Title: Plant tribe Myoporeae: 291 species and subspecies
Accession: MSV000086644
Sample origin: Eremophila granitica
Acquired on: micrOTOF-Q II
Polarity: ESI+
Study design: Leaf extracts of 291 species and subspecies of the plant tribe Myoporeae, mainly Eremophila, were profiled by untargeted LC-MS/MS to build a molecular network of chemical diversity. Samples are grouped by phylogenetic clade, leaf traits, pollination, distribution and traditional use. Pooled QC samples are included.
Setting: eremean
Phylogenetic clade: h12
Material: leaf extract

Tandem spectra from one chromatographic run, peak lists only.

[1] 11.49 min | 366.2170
81.0694 ... 13 | 93.0693 ... 26 | 99.0793 ... 32 | 107.0851 ... 13 | 111.0818 ... 14 | 131.0842 ... 11
133.1007 ... 14 | 145.0992 ... 12 | 147.1145 ... 14 | 161.1299 ... 23 | 173.1314 ... 11 | 189.0914 ... 11
221.1144 ... 17 | 225.1246 ... 13 | 229.1270 ... 11 | 267.1704 ... 12 | 285.1949 ... 22 | 295.1818 ... 11
313.1771 ... 100 | 314.1947 ... 18 | 331.1923 ... 41 | 332.1973 ... 18

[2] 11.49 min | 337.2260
69.0697 ... 26 | 81.0689 ... 83 | 83.0856 ... 73 | 93.0707 ... 61 | 95.0854 ... 100 | 97.1015 ... 38
105.0704 ... 26 | 107.0853 ... 75 | 109.0999 ... 66 | 119.0848 ... 37 | 121.1006 ... 49 | 123.1177 ... 54
133.1021 ... 37 | 135.1163 ... 24 | 137.1310 ... 25 | 145.1014 ... 34 | 147.1154 ... 58 | 161.1341 ... 33
173.1313 ... 35 | 185.1319 ... 33 | 301.2117 ... 43 | 319.2293 ... 28

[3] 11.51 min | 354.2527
81.0702 ... 41 | 83.0834 ... 36 | 93.0691 ... 21 | 95.0856 ... 54 | 97.1010 ... 25 | 107.0857 ... 18
109.1026 ... 30 | 121.1015 ... 28 | 123.1178 ... 40 | 135.1123 ... 20 | 147.1179 ... 32 | 149.1260 ... 18
161.1386 ... 17 | 163.1454 ... 22 | 165.1266 ... 18 | 231.1387 ... 18 | 273.2236 ... 17 | 301.2162 ... 78
302.2160 ... 22 | 319.2267 ... 100 | 320.2249 ... 21 | 337.2368 ... 27

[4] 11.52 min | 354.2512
81.0692 ... 32 | 83.0852 ... 38 | 95.0856 ... 41 | 97.1015 ... 24 | 107.0856 ... 23 | 109.1026 ... 40
119.0863 ... 21 | 121.1003 ... 39 | 123.1164 ... 44 | 131.0879 ... 18 | 135.1124 ... 19 | 137.1307 ... 16
147.1158 ... 33 | 149.1321 ... 16 | 159.1132 ... 22 | 231.1403 ... 21 | 273.2210 ... 21 | 301.2139 ... 75
302.2148 ... 18 | 319.2252 ... 100 | 320.2315 ... 28 | 337.2384 ... 23

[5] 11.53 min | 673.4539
301.2168 ... 3 | 319.2257 ... 30 | 320.2290 ... 6 | 320.2873 ... 3 | 337.2373 ... 100 | 338.2396 ... 22
339.2392 ... 4

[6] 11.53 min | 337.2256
69.0692 ... 30 | 81.0694 ... 66 | 83.0850 ... 56 | 93.0704 ... 42 | 95.0858 ... 100 | 97.1008 ... 37
105.0702 ... 44 | 107.0858 ... 62 | 109.1007 ... 74 | 119.0859 ... 41 | 121.1014 ... 50 | 123.1160 ... 58
133.1006 ... 49 | 135.1158 ... 30 | 145.1012 ... 31 | 147.1160 ... 57 | 149.1322 ... 37 | 159.1168 ... 27
161.1318 ... 34 | 173.1323 ... 37 | 185.1320 ... 26 | 301.2163 ... 38

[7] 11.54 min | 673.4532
301.2138 ... 3 | 319.2260 ... 28 | 320.2329 ... 5 | 337.2361 ... 100 | 338.2399 ... 19 | 339.2433 ... 2

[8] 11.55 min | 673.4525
301.2160 ... 3 | 319.2254 ... 31 | 320.2284 ... 6 | 337.2372 ... 100 | 338.2388 ... 23 | 339.2490 ... 3

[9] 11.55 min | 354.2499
81.0684 ... 34 | 83.0861 ... 35 | 93.0705 ... 23 | 95.0852 ... 42 | 107.0851 ... 22 | 109.1021 ... 55
121.1017 ... 29 | 123.1171 ... 44 | 133.1034 ... 24 | 145.1007 ... 22 | 147.1165 ... 35 | 159.1161 ... 25
161.1285 ... 22 | 173.1333 ... 26 | 219.1393 ... 25 | 231.1348 ... 26 | 273.2197 ... 20 | 301.2153 ... 80
302.2220 ... 26 | 319.2268 ... 100 | 320.2281 ... 20 | 337.2381 ... 22

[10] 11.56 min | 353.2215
81.0690 ... 23 | 83.0862 ... 32 | 95.0851 ... 32 | 97.1030 ... 15 | 107.0843 ... 31 | 109.1002 ... 47
119.0871 ... 19 | 121.1003 ... 25 | 123.1171 ... 24 | 133.0984 ... 20 | 135.1165 ... 15 | 145.1005 ... 18
147.1190 ... 16 | 149.1314 ... 21 | 163.1489 ... 18 | 173.1285 ... 17 | 175.1467 ... 17 | 255.2114 ... 17
301.2160 ... 69 | 319.2256 ... 100 | 320.2286 ... 18 | 337.2369 ... 27

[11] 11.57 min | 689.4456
162.1968 ... 5 | 319.2255 ... 21 | 320.2233 ... 7 | 335.2094 ... 6 | 336.2287 ... 5 | 337.2357 ... 100
338.2410 ... 33 | 339.2303 ... 5 | 347.2010 ... 4 | 353.2306 ... 51 | 353.2948 ... 10 | 354.2477 ... 18
355.2437 ... 5 | 467.1049 ... 5 | 655.4969 ... 5

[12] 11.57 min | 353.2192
79.0546 ... 24 | 81.0694 ... 40 | 83.0861 ... 33 | 95.0856 ... 56 | 107.0865 ... 40 | 109.1012 ... 75
119.0858 ... 33 | 121.1023 ... 34 | 123.1149 ... 43 | 133.1000 ... 37 | 135.0823 ... 29 | 135.1156 ... 37
145.1010 ... 36 | 147.1152 ... 27 | 149.1321 ... 24 | 153.0918 ... 25 | 161.1333 ... 24 | 199.1431 ... 23
245.1517 ... 28 | 301.2189 ... 81 | 319.2278 ... 100 | 337.2298 ... 47

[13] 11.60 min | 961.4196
147.0497 ... 2 | 309.0853 ... 2 | 321.2386 ... 4 | 325.0877 ... 13 | 325.1353 ... 7 | 326.1133 ... 3
339.2522 ... 100 | 339.3803 ... 2 | 340.2537 ... 19 | 341.2552 ... 3 | 435.1345 ... 2 | 459.1181 ... 2
477.1414 ... 6 | 478.1511 ... 3 | 485.3101 ... 6 | 486.2970 ... 2 | 487.3129 ... 2

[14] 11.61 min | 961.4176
163.0371 ... 5 | 325.0935 ... 11 | 326.0968 ... 3 | 339.2531 ... 100 | 340.2531 ... 23 | 341.2545 ... 3
471.1483 ... 4 | 477.1407 ... 5 | 478.1444 ... 2 | 485.3042 ... 9 | 485.3764 ... 3 | 486.3044 ... 2

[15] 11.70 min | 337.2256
69.0693 ... 34 | 79.0550 ... 30 | 81.0696 ... 80 | 83.0857 ... 46 | 91.0540 ... 32 | 93.0696 ... 45
95.0855 ... 100 | 105.0694 ... 53 | 107.0860 ... 66 | 109.1012 ... 67 | 119.0852 ... 55 | 121.1008 ... 62
123.1162 ... 69 | 131.0849 ... 39 | 133.1004 ... 55 | 135.1181 ... 31 | 145.1010 ... 46 | 147.1151 ... 45
159.1157 ... 49 | 173.1310 ... 36 | 185.1339 ... 35 | 199.1465 ... 45

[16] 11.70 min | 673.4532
273.2180 ... 2 | 301.2152 ... 9 | 302.2181 ... 3 | 319.2263 ... 25 | 320.2293 ... 4 | 337.2364 ... 100
338.2399 ... 25

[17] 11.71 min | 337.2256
69.0703 ... 38 | 81.0697 ... 82 | 83.0850 ... 51 | 93.0699 ... 55 | 95.0854 ... 100 | 105.0701 ... 57
107.0852 ... 81 | 109.1011 ... 78 | 119.0858 ... 61 | 121.1005 ... 76 | 123.1161 ... 77 | 131.0854 ... 46
133.1007 ... 68 | 135.1156 ... 42 | 145.1012 ... 44 | 147.1145 ... 61 | 159.1186 ... 57 | 161.1339 ... 40
173.1314 ... 43 | 185.1327 ... 57 | 187.1485 ... 38 | 199.1476 ... 45

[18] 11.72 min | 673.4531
301.2167 ... 10 | 302.2220 ... 3 | 319.2266 ... 22 | 320.2285 ... 4 | 337.2367 ... 100 | 338.2406 ... 20
339.2426 ... 2

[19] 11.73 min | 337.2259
69.0693 ... 33 | 81.0697 ... 69 | 83.0848 ... 41 | 93.0703 ... 48 | 95.0852 ... 100 | 105.0696 ... 53
107.0858 ... 77 | 109.1003 ... 68 | 119.0855 ... 46 | 121.1012 ... 60 | 123.1167 ... 72 | 131.0854 ... 44
133.1009 ... 50 | 135.1164 ... 34 | 145.1010 ... 46 | 147.1163 ... 48 | 159.1158 ... 43 | 161.1315 ... 32
173.1320 ... 41 | 185.1322 ... 38 | 199.1464 ... 41 | 255.2082 ... 33

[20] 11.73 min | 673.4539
255.2096 ... 2 | 273.2205 ... 2 | 301.2170 ... 11 | 302.2197 ... 3 | 319.2257 ... 23 | 320.2285 ... 4
337.2365 ... 100 | 338.2405 ... 22

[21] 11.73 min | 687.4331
273.2219 ... 3 | 289.2157 ... 2 | 301.2164 ... 8 | 302.2196 ... 3 | 319.2269 ... 26 | 320.2278 ... 6
333.2048 ... 2 | 337.2364 ... 100 | 338.2394 ... 22 | 339.2430 ... 2

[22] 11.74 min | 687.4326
255.2094 ... 2 | 273.2198 ... 4 | 283.2034 ... 2 | 301.2146 ... 12 | 319.2266 ... 25 | 320.2287 ... 5
333.2012 ... 2 | 337.2371 ... 100 | 338.2399 ... 24 | 339.2449 ... 2

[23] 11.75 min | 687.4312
255.2070 ... 2 | 273.2229 ... 2 | 301.2163 ... 13 | 302.2216 ... 3 | 319.2264 ... 29 | 320.2310 ... 5
333.2052 ... 2 | 337.2361 ... 100 | 338.2411 ... 21 | 339.2408 ... 3

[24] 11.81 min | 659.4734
81.0681 ... 3 | 95.0872 ... 2 | 109.1024 ... 4 | 123.1184 ... 3 | 159.1340 ... 3 | 163.1396 ... 3
173.1302 ... 3 | 185.1289 ... 3 | 191.1770 ... 3 | 199.1459 ... 4 | 213.1690 ... 4 | 269.2266 ... 10
269.2735 ... 3 | 270.2321 ... 4 | 287.2378 ... 21 | 288.2416 ... 9 | 305.2476 ... 100 | 306.2469 ... 24
307.2462 ... 3 | 323.2571 ... 53 | 324.2595 ... 14 | 337.2480 ... 3

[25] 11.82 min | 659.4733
109.1015 ... 3 | 121.0985 ... 2 | 123.1182 ... 3 | 135.1243 ... 2 | 149.1304 ... 2 | 163.1475 ... 2
191.1783 ... 3 | 213.1637 ... 2 | 231.1757 ... 3 | 269.2266 ... 11 | 270.2220 ... 3 | 287.2353 ... 24
288.2408 ... 5 | 301.2103 ... 3 | 305.2478 ... 100 | 306.2495 ... 24 | 323.2581 ... 39 | 324.2595 ... 9
337.2403 ... 2

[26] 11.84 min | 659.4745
109.0998 ... 2 | 123.1174 ... 3 | 159.1164 ... 3 | 161.1322 ... 3 | 175.1445 ... 3 | 185.1360 ... 3
199.1465 ... 2 | 203.1442 ... 2 | 213.1607 ... 4 | 217.1566 ... 3 | 227.1755 ... 2 | 229.1960 ... 2
269.2289 ... 16 | 270.2330 ... 3 | 287.2341 ... 27 | 288.2371 ... 7 | 301.2145 ... 2 | 305.2466 ... 100
306.2486 ... 26 | 319.2309 ... 3 | 323.2563 ... 50 | 324.2615 ... 9

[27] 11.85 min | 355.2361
81.0698 ... 41 | 91.0539 ... 28 | 93.0700 ... 26 | 95.0847 ... 63 | 105.0689 ... 32 | 107.0866 ... 42
109.1011 ... 100 | 119.0875 ... 30 | 121.1012 ... 61 | 123.1153 ... 62 | 133.1018 ... 38 | 135.1137 ... 65
147.1115 ... 24 | 149.0937 ... 26 | 161.0981 ... 28 | 175.1137 ... 25 | 199.1447 ... 33 | 239.1333 ... 26
245.1504 ... 28 | 283.2043 ... 28 | 301.2133 ... 41 | 319.2250 ... 39

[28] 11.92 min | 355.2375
81.0704 ... 51 | 93.0712 ... 30 | 95.0852 ... 47 | 105.0705 ... 28 | 107.0874 ... 49 | 109.1007 ... 100
121.0983 ... 60 | 123.1155 ... 89 | 127.1121 ... 43 | 133.1012 ... 65 | 135.1168 ... 41 | 137.1331 ... 32
139.1163 ... 25 | 149.0941 ... 25 | 149.1268 ... 32 | 161.0957 ... 44 | 169.1220 ... 43 | 179.1085 ... 25
193.1218 ... 27 | 239.1259 ... 44 | 301.2125 ... 43 | 319.2300 ... 29

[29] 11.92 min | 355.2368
81.0683 ... 30 | 83.0842 ... 18 | 91.0542 ... 32 | 93.0688 ... 37 | 95.0875 ... 27 | 107.0845 ... 26
109.1011 ... 100 | 121.1026 ... 25 | 123.1180 ... 50 | 127.1107 ... 24 | 133.1018 ... 45 | 135.1158 ... 22
143.0864 ... 17 | 149.0957 ... 16 | 151.1126 ... 20 | 161.0947 ... 35 | 169.1237 ... 29 | 175.1130 ... 17
193.1257 ... 20 | 203.1380 ... 17 | 239.1303 ... 25 | 301.2180 ... 17

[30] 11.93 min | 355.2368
67.0541 ... 22 | 81.0688 ... 35 | 93.0698 ... 20 | 95.0858 ... 39 | 105.0691 ... 25 | 107.0856 ... 33
109.1011 ... 100 | 121.1001 ... 22 | 123.1161 ... 77 | 127.1120 ... 20 | 133.1018 ... 50 | 135.1171 ... 29
147.1166 ... 23 | 151.1097 ... 16 | 161.0975 ... 29 | 169.1211 ... 57 | 179.1066 ... 27 | 211.1308 ... 21
231.1340 ... 18 | 239.1267 ... 22 | 301.2215 ... 19 | 319.2270 ... 16

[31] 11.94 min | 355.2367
67.0539 ... 27 | 81.0698 ... 44 | 91.0560 ... 17 | 93.0679 ... 28 | 95.0866 ... 36 | 107.0845 ... 39
109.1009 ... 100 | 121.1015 ... 36 | 123.1161 ... 90 | 127.1117 ... 42 | 133.1012 ... 55 | 135.1145 ... 35
143.0854 ... 20 | 149.1297 ... 17 | 151.1132 ... 20 | 161.0939 ... 49 | 169.1206 ... 63 | 193.1179 ... 18
239.1275 ... 33 | 283.2028 ... 18 | 301.2182 ... 19 | 319.2270 ... 36

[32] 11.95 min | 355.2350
67.0544 ... 24 | 81.0689 ... 58 | 91.0552 ... 38 | 93.0690 ... 24 | 95.0864 ... 44 | 105.0705 ... 25
107.0851 ... 31 | 109.1013 ... 100 | 121.0999 ... 30 | 123.1171 ... 93 | 127.1101 ... 42 | 133.0997 ... 55
135.1157 ... 39 | 143.0828 ... 21 | 147.1185 ... 30 | 161.0957 ... 47 | 169.1195 ... 52 | 175.1051 ... 19
179.1088 ... 30 | 193.1198 ... 20 | 239.1275 ... 39 | 319.2262 ... 33

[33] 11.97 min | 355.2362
67.0538 ... 20 | 81.0688 ... 51 | 91.0540 ... 26 | 93.0698 ... 22 | 95.0866 ... 45 | 107.0845 ... 38
109.1017 ... 100 | 121.1009 ... 38 | 123.1173 ... 74 | 127.1144 ... 24 | 133.0996 ... 51 | 135.1147 ... 46
143.0844 ... 19 | 147.1161 ... 25 | 151.1100 ... 21 | 161.0955 ... 40 | 169.1231 ... 58 | 193.1220 ... 23
211.1372 ... 20 | 239.1273 ... 44 | 301.2171 ... 23 | 319.2286 ... 45

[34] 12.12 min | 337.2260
81.0698 ... 66 | 83.0853 ... 47 | 93.0705 ... 50 | 95.0851 ... 100 | 97.1021 ... 26 | 105.0692 ... 39
107.0858 ... 68 | 109.1011 ... 67 | 119.0844 ... 58 | 121.1009 ... 70 | 123.1153 ... 33 | 131.0857 ... 30
133.0997 ... 60 | 135.1160 ... 45 | 145.1010 ... 32 | 147.1163 ... 67 | 149.1324 ... 33 | 159.1143 ... 49
161.1337 ... 51 | 173.1304 ... 30 | 175.1494 ... 39 | 255.2151 ... 33

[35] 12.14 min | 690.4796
319.2238 ... 2 | 337.2374 ... 100 | 338.2400 ... 20 | 339.2396 ... 3 | 354.2628 ... 11 | 355.2552 ... 3

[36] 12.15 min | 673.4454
265.2144 ... 4 | 274.2463 ... 5 | 284.2260 ... 5 | 301.2155 ... 6 | 319.2263 ... 20 | 337.2376 ... 100
338.2410 ... 28 | 515.3513 ... 5

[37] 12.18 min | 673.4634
119.0823 ... 5 | 301.2182 ... 10 | 319.2322 ... 15 | 320.2461 ... 6 | 337.2373 ... 100 | 338.2396 ... 25
339.2520 ... 9

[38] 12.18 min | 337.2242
69.0703 ... 33 | 81.0695 ... 79 | 83.0855 ... 40 | 93.0708 ... 52 | 95.0854 ... 100 | 97.1039 ... 39
105.0730 ... 29 | 107.0852 ... 82 | 109.1005 ... 79 | 119.0855 ... 44 | 121.1012 ... 42 | 123.1153 ... 54
131.0837 ... 30 | 133.1003 ... 55 | 135.1152 ... 29 | 137.1309 ... 33 | 145.1018 ... 41 | 147.1177 ... 81
149.1327 ... 37 | 159.1163 ... 40 | 161.1326 ... 36 | 173.1310 ... 32

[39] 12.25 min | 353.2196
67.0539 ... 15 | 81.0683 ... 20 | 91.0551 ... 16 | 93.0700 ... 14 | 105.0676 ... 14 | 107.0861 ... 33
109.0991 ... 26 | 119.0843 ... 30 | 121.0994 ... 35 | 123.1163 ... 42 | 131.0845 ... 15 | 133.1009 ... 100
135.1171 ... 17 | 147.1165 ... 23 | 151.1146 ... 37 | 161.1289 ... 14 | 171.1132 ... 14 | 173.1315 ... 27
175.1492 ... 23 | 197.1315 ... 14 | 271.2049 ... 16 | 299.1974 ... 25

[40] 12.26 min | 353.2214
81.0691 ... 17 | 91.0564 ... 13 | 93.0695 ... 18 | 105.0698 ... 18 | 107.0853 ... 25 | 109.1009 ... 27
119.0854 ... 18 | 121.1001 ... 21 | 123.1172 ... 29 | 131.0832 ... 19 | 133.1013 ... 100 | 134.1024 ... 13
135.1127 ... 16 | 147.1179 ... 19 | 151.1120 ... 33 | 161.1287 ... 12 | 175.1479 ... 12 | 197.1354 ... 12
211.1462 ... 16 | 299.1988 ... 34 | 317.2164 ... 11 | 319.2164 ... 11

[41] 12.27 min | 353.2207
93.0714 ... 20 | 95.0882 ... 14 | 105.0674 ... 18 | 107.0838 ... 40 | 109.1017 ... 19 | 119.0837 ... 15
121.1019 ... 26 | 123.1157 ... 34 | 133.1005 ... 100 | 135.1182 ... 17 | 145.1006 ... 19 | 147.1186 ... 26
151.1122 ... 35 | 159.1144 ... 15 | 161.1296 ... 17 | 171.1132 ... 14 | 173.1329 ... 16 | 175.1451 ... 31
211.1465 ... 15 | 253.1896 ... 16 | 289.2173 ... 15 | 299.1999 ... 28

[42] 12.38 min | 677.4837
107.0853 ... 3 | 147.1153 ... 3 | 155.1124 ... 2 | 161.1327 ... 3 | 167.1022 ... 3 | 175.1570 ... 3
179.1393 ... 3 | 185.1161 ... 3 | 267.2056 ... 2 | 277.2152 ... 3 | 285.2254 ... 7 | 303.2308 ... 70
304.2335 ... 16 | 305.2341 ... 3 | 321.2408 ... 100 | 322.2484 ... 16 | 323.2501 ... 3 | 338.2378 ... 12
338.3336 ... 3 | 339.2528 ... 43 | 340.2555 ... 12 | 518.3129 ... 2

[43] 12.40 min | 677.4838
109.1001 ... 3 | 147.1189 ... 2 | 161.1278 ... 3 | 167.1051 ... 3 | 185.1167 ... 3 | 267.2051 ... 3
285.2218 ... 5 | 303.2315 ... 84 | 304.2364 ... 16 | 305.2401 ... 2 | 321.2406 ... 100 | 322.2459 ... 24
323.2473 ... 3 | 338.2344 ... 6 | 339.2509 ... 60 | 340.2545 ... 14

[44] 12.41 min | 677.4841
147.1162 ... 2 | 161.1311 ... 3 | 167.1060 ... 2 | 185.1163 ... 3 | 285.2215 ... 6 | 303.2312 ... 71
304.2349 ... 13 | 321.2408 ... 100 | 322.2455 ... 22 | 323.2451 ... 2 | 338.2365 ... 4 | 339.2517 ... 51
340.2555 ... 12

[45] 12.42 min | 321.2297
67.0547 ... 24 | 79.0533 ... 24 | 81.0695 ... 77 | 91.0540 ... 30 | 93.0699 ... 66 | 95.0852 ... 100
105.0692 ... 58 | 107.0850 ... 76 | 109.1011 ... 70 | 111.0795 ... 31 | 119.0853 ... 53 | 121.1004 ... 83
123.0806 ... 24 | 123.1162 ... 37 | 133.1011 ... 37 | 135.1153 ... 42 | 145.1008 ... 25 | 147.1157 ... 48
149.1322 ... 35 | 159.1146 ... 29 | 161.1329 ... 52 | 175.1481 ... 29

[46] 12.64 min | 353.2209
79.0534 ... 55 | 81.0696 ... 60 | 91.0541 ... 28 | 93.0693 ... 38 | 95.0851 ... 65 | 97.0661 ... 31
105.0707 ... 48 | 107.0852 ... 100 | 109.1017 ... 59 | 117.0705 ... 25 | 119.0853 ... 54 | 121.1010 ... 63
123.0815 ... 25 | 123.1152 ... 47 | 131.0841 ... 35 | 133.0998 ... 73 | 135.0801 ... 62 | 135.1140 ... 30
137.0976 ... 37 | 147.1162 ... 50 | 153.0899 ... 39 | 163.0754 ... 53

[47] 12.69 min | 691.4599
81.0700 ... 7 | 123.1144 ... 5 | 137.1287 ... 7 | 285.2541 ... 5 | 303.2397 ... 8 | 318.2040 ... 6
319.2203 ... 8 | 321.2553 ... 11 | 333.2365 ... 8 | 337.2308 ... 12 | 339.2521 ... 100 | 339.3508 ... 6
340.2606 ... 24 | 341.2393 ... 8 | 353.2275 ... 46 | 354.2369 ... 14 | 355.2443 ... 7 | 356.2460 ... 5
467.5053 ... 5

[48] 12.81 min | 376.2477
110.1173 ... 9 | 111.8769 ... 8 | 126.0543 ... 9 | 191.1100 ... 12 | 209.1285 ... 47 | 210.1267 ... 16
219.1047 ... 11 | 275.1809 ... 11 | 292.2001 ... 76 | 293.1828 ... 86 | 294.1891 ... 23 | 302.1878 ... 100
303.1888 ... 15 | 358.2562 ... 12 | 359.2336 ... 9

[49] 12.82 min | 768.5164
363.2292 ... 4 | 376.2596 ... 100 | 377.2609 ... 33 | 378.2509 ... 5 | 393.2836 ... 67 | 394.2803 ... 19
395.2822 ... 7 | 600.9761 ... 4

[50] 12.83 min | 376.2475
125.0733 ... 6 | 207.1103 ... 5 | 209.1274 ... 48 | 210.1128 ... 9 | 211.1267 ... 4 | 218.1279 ... 10
219.1162 ... 8 | 252.9985 ... 5 | 275.1659 ... 14 | 276.1660 ... 5 | 289.9759 ... 6 | 292.1990 ... 71
293.1892 ... 68 | 294.1916 ... 8 | 302.1866 ... 100 | 303.1885 ... 19 | 303.2275 ... 8 | 358.2448 ... 22
359.2502 ... 5

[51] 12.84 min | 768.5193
376.2579 ... 100 | 376.4222 ... 3 | 377.2639 ... 20 | 378.2713 ... 3 | 393.2850 ... 60 | 394.2827 ... 14
395.2713 ... 2 | 604.3671 ... 3 | 640.1545 ... 3

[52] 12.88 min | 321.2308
67.0532 ... 24 | 69.0690 ... 18 | 81.0694 ... 47 | 83.0862 ... 26 | 93.0705 ... 27 | 95.0854 ... 100
105.0727 ... 17 | 107.0857 ... 61 | 109.1020 ... 51 | 119.0859 ... 26 | 121.1009 ... 75 | 122.1045 ... 18
123.1158 ... 68 | 131.0838 ... 23 | 133.1006 ... 24 | 135.1154 ... 26 | 147.1154 ... 26 | 149.1328 ... 48
159.1128 ... 27 | 175.1498 ... 17 | 201.1613 ... 17 | 303.2257 ... 32

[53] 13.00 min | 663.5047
109.1007 ... 3 | 123.1167 ... 2 | 145.0987 ... 2 | 289.2608 ... 3 | 303.2350 ... 3 | 304.2254 ... 2
307.2681 ... 3 | 309.2469 ... 2 | 321.2336 ... 10 | 322.2513 ... 3 | 325.2745 ... 79 | 326.2715 ... 27
339.2538 ... 100 | 340.2566 ... 21 | 341.2627 ... 3

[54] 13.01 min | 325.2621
67.0541 ... 20 | 69.0700 ... 27 | 79.0547 ... 17 | 81.0696 ... 75 | 83.0867 ... 26 | 91.0552 ... 12
93.0696 ... 28 | 95.0855 ... 100 | 105.0695 ... 27 | 107.0847 ... 56 | 109.1008 ... 68 | 119.0854 ... 19
121.1025 ... 45 | 123.1160 ... 50 | 133.0982 ... 23 | 135.1162 ... 24 | 137.1307 ... 10 | 145.1007 ... 21
147.1153 ... 18 | 149.1324 ... 28 | 173.1247 ... 9 | 175.1478 ... 11

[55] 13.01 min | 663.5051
123.1146 ... 2 | 289.2532 ... 2 | 303.2301 ... 7 | 307.2692 ... 4 | 321.2430 ... 8 | 325.2720 ... 86
326.2759 ... 19 | 327.2756 ... 2 | 339.2521 ... 100 | 340.2582 ... 23 | 341.2564 ... 4

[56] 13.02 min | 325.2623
67.0544 ... 28 | 69.0699 ... 27 | 79.0537 ... 22 | 81.0692 ... 77 | 83.0856 ... 35 | 91.0536 ... 19
93.0698 ... 43 | 95.0859 ... 100 | 97.0999 ... 14 | 105.0700 ... 27 | 107.0853 ... 45 | 109.1011 ... 78
119.0845 ... 30 | 121.1013 ... 46 | 123.1167 ... 49 | 133.1022 ... 24 | 135.1155 ... 34 | 145.1021 ... 17
147.1160 ... 18 | 149.1327 ... 23 | 161.1322 ... 13 | 163.1475 ... 14

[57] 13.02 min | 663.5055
289.2521 ... 3 | 303.2300 ... 6 | 307.2602 ... 5 | 321.2435 ... 8 | 325.2736 ... 81 | 326.2766 ... 19
339.2519 ... 100 | 340.2569 ... 21 | 341.2586 ... 3

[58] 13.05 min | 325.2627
67.0540 ... 29 | 69.0695 ... 29 | 79.0534 ... 22 | 81.0697 ... 80 | 83.0852 ... 31 | 91.0539 ... 16
93.0697 ... 41 | 95.0856 ... 100 | 105.0691 ... 24 | 107.0851 ... 53 | 109.1009 ... 83 | 119.0860 ... 26
121.1008 ... 52 | 123.1164 ... 51 | 133.1001 ... 26 | 135.1163 ... 35 | 137.1318 ... 16 | 145.1008 ... 15
147.1163 ... 20 | 149.1325 ... 26 | 161.1320 ... 15 | 163.1478 ... 14

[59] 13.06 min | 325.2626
67.0544 ... 24 | 69.0691 ... 24 | 79.0533 ... 19 | 81.0696 ... 72 | 83.0853 ... 29 | 91.0539 ... 15
93.0700 ... 36 | 95.0855 ... 100 | 97.1006 ... 14 | 105.0701 ... 20 | 107.0853 ... 45 | 109.1009 ... 70
119.0852 ... 20 | 121.1012 ... 44 | 123.1171 ... 45 | 133.1013 ... 26 | 135.1173 ... 29 | 137.1321 ... 17
145.1021 ... 15 | 147.1166 ... 17 | 149.1325 ... 20 | 163.1467 ... 12

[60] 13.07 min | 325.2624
67.0540 ... 22 | 69.0699 ... 22 | 79.0540 ... 18 | 81.0695 ... 71 | 83.0853 ... 29 | 91.0545 ... 13
93.0703 ... 37 | 95.0855 ... 100 | 97.1009 ... 12 | 105.0697 ... 23 | 107.0857 ... 49 | 109.1011 ... 75
119.0857 ... 23 | 121.1007 ... 47 | 123.1166 ... 43 | 133.1010 ... 26 | 135.1169 ... 31 | 137.1324 ... 15
145.1008 ... 12 | 147.1157 ... 19 | 149.1316 ... 24 | 163.1482 ... 14

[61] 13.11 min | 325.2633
67.0542 ... 25 | 69.0692 ... 22 | 79.0541 ... 17 | 81.0697 ... 75 | 83.0855 ... 27 | 91.0544 ... 14
93.0705 ... 33 | 95.0856 ... 100 | 105.0703 ... 23 | 107.0856 ... 51 | 109.1012 ... 65 | 119.0855 ... 29
121.1004 ... 48 | 123.1168 ... 44 | 133.1011 ... 20 | 135.1162 ... 36 | 137.1325 ... 17 | 145.1016 ... 14
147.1156 ... 21 | 149.1314 ... 20 | 161.1318 ... 13 | 163.1486 ... 14

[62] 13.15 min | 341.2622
81.0710 ... 64 | 83.0856 ... 27 | 93.0693 ... 56 | 95.0852 ... 100 | 105.0682 ... 32 | 107.0855 ... 55
109.1012 ... 84 | 119.0845 ... 38 | 121.1021 ... 70 | 123.1151 ... 88 | 133.1007 ... 31 | 135.1170 ... 44
139.1147 ... 25 | 145.1018 ... 27 | 147.1172 ... 37 | 149.1299 ... 31 | 159.1145 ... 23 | 161.1320 ... 32
163.1448 ... 23 | 173.1326 ... 20 | 285.2170 ... 19 | 303.2312 ... 23

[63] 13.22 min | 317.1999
69.0699 ... 19 | 79.0538 ... 21 | 81.0695 ... 32 | 91.0540 ... 19 | 93.0706 ... 26 | 95.0853 ... 59
105.0706 ... 29 | 107.0857 ... 33 | 109.0647 ... 12 | 109.1014 ... 16 | 119.0854 ... 27 | 121.1018 ... 23
123.0795 ... 13 | 133.1004 ... 19 | 135.1171 ... 20 | 145.1011 ... 15 | 147.1155 ... 16 | 151.0751 ... 100
159.1163 ... 18 | 161.1307 ... 16 | 165.0906 ... 37 | 179.1041 ... 13
